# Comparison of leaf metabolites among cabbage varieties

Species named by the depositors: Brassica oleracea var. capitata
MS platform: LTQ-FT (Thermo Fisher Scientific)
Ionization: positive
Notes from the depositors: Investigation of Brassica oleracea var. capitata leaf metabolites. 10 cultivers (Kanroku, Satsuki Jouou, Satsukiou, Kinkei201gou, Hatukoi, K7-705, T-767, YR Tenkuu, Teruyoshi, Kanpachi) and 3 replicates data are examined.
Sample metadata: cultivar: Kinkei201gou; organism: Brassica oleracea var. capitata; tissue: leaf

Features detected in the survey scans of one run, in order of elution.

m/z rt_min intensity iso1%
730.450 53.71 9.3e3 -
630.191 53.71 8.4e3 -
600.423 53.71 8.0e3 -
1139.619 53.74 9.2e3 -
1089.520 53.77 1.1e4 -
824.558 53.77 9.6e3 -
595.472 53.77 8.3e3 -
382.029 53.79 2.5e4 -
1164.651 53.79 1.4e4 -
541.281 53.79 1.0e4 -
811.376 53.79 8.8e3 -
308.000 53.82 3.7e4 -
727.511 53.85 3.4e4 -
359.751 53.85 1.2e4 -
223.531 53.85 9.9e3 -
641.270 53.85 9.8e3 -
610.212 53.85 7.6e3 -
1140.575 53.88 1.5e4 -
352.259 53.88 1.4e4 -
827.563 53.88 1.2e4 -
826.544 53.88 9.7e3 -
998.289 53.91 1.4e4 -
539.624 53.91 1.3e4 -
540.947 53.94 2.6e4 -
824.544 53.97 3.0e4 -
729.526 53.97 1.3e4 -
271.188 53.97 9.0e3 -
1125.761 53.97 8.8e3 -
1140.621 53.97 8.5e3 -
237.187 53.97 8.5e3 -
726.524 53.97 8.4e3 -
1084.517 53.97 7.7e3 -
584.473 54.00 1.6e4 -
352.259 54.00 1.3e4 -
380.040 54.03 2.0e4 -
728.367 54.03 8.8e3 -
309.997 54.06 2.6e4 -
824.528 54.06 9.6e3 -
612.208 54.06 9.3e3 -
1020.753 54.06 9.1e3 94
235.165 54.09 2.0e4 -
223.528 54.09 9.8e3 -
767.535 54.09 9.1e3 -
1444.403 54.09 8.7e3 -
1139.729 54.09 7.5e3 -
376.021 54.12 1.3e4 -
1121.731 54.15 1.1e4 -
1123.793 54.15 1.1e4 -
787.477 54.15 9.8e3 -
609.240 54.18 8.2e3 -
766.533 54.21 1.6e4 -
378.018 54.21 1.4e4 -
641.270 54.21 8.7e3 -
1384.398 54.21 8.4e3 -
1140.699 54.21 7.8e3 59
587.467 54.24 4.0e4 38
309.998 54.24 2.7e4 -
609.293 54.24 2.6e4 -
716.567 54.24 1.2e4 -
1185.175 54.24 1.1e4 -
749.521 54.24 9.4e3 -
771.503 54.27 2.7e4 37
1219.779 54.27 1.6e4 -
1357.795 54.27 1.6e4 -
377.047 54.30 9.2e3 -
727.328 54.30 8.0e3 -
1120.652 54.30 7.9e3 -
282.278 54.36 4.1e4 -
810.437 54.36 9.2e3 75
927.566 54.36 8.4e3 -
235.187 54.36 7.7e3 -
496.421 54.39 1.4e4 -
802.560 54.39 1.4e4 -
282.279 54.42 5.1e4 28
1101.630 54.42 8.1e3 -
376.022 54.45 1.6e4 -
585.451 54.48 1.9e4 -
703.213 54.48 7.8e3 -
308.000 54.51 3.8e4 11
931.540 54.51 3.3e4 43
926.563 54.51 1.4e4 -
926.530 54.51 1.0e4 -
871.523 54.51 9.2e3 -
926.613 54.51 8.0e3 -
380.039 54.54 2.1e4 -
928.590 54.54 1.3e4 -
947.514 54.54 1.0e4 -
777.233 54.54 9.3e3 -
1264.688 54.54 7.9e3 -
609.270 54.57 1.8e4 -
452.394 54.57 1.2e4 -
1139.618 54.57 1.0e4 -
826.544 54.57 8.6e3 -
1443.405 54.57 8.1e3 -
628.499 54.60 8.3e3 -
235.174 54.63 1.5e4 -
1114.728 54.63 9.9e3 -
711.496 54.63 8.8e3 -
850.253 54.66 1.9e4 -
597.488 54.66 1.1e4 -
